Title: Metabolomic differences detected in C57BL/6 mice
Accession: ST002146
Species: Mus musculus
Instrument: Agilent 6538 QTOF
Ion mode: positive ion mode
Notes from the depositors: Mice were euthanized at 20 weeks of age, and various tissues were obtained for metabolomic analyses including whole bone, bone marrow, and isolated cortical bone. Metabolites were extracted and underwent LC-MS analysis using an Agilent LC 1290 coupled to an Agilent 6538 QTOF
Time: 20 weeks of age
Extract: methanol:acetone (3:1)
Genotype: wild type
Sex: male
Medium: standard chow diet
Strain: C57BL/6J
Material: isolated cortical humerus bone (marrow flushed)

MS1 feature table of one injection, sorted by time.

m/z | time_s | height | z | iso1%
217.103 | 1208 | 3.4e3 | - | -
353.263 | 1208 | 2.8e3 | 1 | 36
178.024 | 1208 | 1.7e3 | - | -
136.927 | 1210 | 5.6e3 | - | -
130.922 | 1210 | 4.3e3 | - | -
1521.953 | 1210 | 1.5e3 | 1 | 34
245.106 | 1210 | 1.5e3 | - | -
243.936 | 1210 | 1.4e3 | - | -
297.164 | 1210 | 1.4e3 | - | -
121.964 | 1210 | 1.3e3 | - | -
173.076 | 1210 | 1.1e3 | - | -
128.948 | 1211 | 3.4e3 | - | -
220.932 | 1211 | 1.7e3 | - | -
215.083 | 1212 | 1.3e3 | - | -
111.943 | 1214 | 1.8e3 | - | -
1559.900 | 1214 | 1.3e3 | 1 | 43
305.239 | 1215 | 1.2e3 | - | -
137.958 | 1216 | 1.7e3 | - | -
193.991 | 1219 | 1.8e3 | - | -
150.123 | 1219 | 1.1e3 | - | -
117.931 | 1221 | 4.2e3 | - | -
178.024 | 1221 | 1.3e3 | - | -
151.918 | 1221 | 1.2e3 | - | -
217.097 | 1222 | 3.5e3 | - | -
195.909 | 1223 | 4.5e3 | - | -
114.955 | 1223 | 3.3e3 | - | -
137.962 | 1223 | 2.5e3 | - | -
102.053 | 1225 | 1.9e3 | - | -
149.905 | 1225 | 1.7e3 | - | -
136.996 | 1226 | 5.0e3 | - | -
116.928 | 1226 | 3.2e3 | - | -
209.978 | 1226 | 1.2e3 | - | -
120.964 | 1227 | 6.2e3 | - | -
137.958 | 1227 | 1.7e3 | - | -
285.271 | 1230 | 2.4e3 | - | -
178.903 | 1231 | 1.2e3 | - | -
231.905 | 1233 | 1.5e3 | - | -
150.912 | 1236 | 1.5e3 | - | -
120.968 | 1238 | 4.9e3 | - | -
142.970 | 1238 | 2.3e3 | - | -
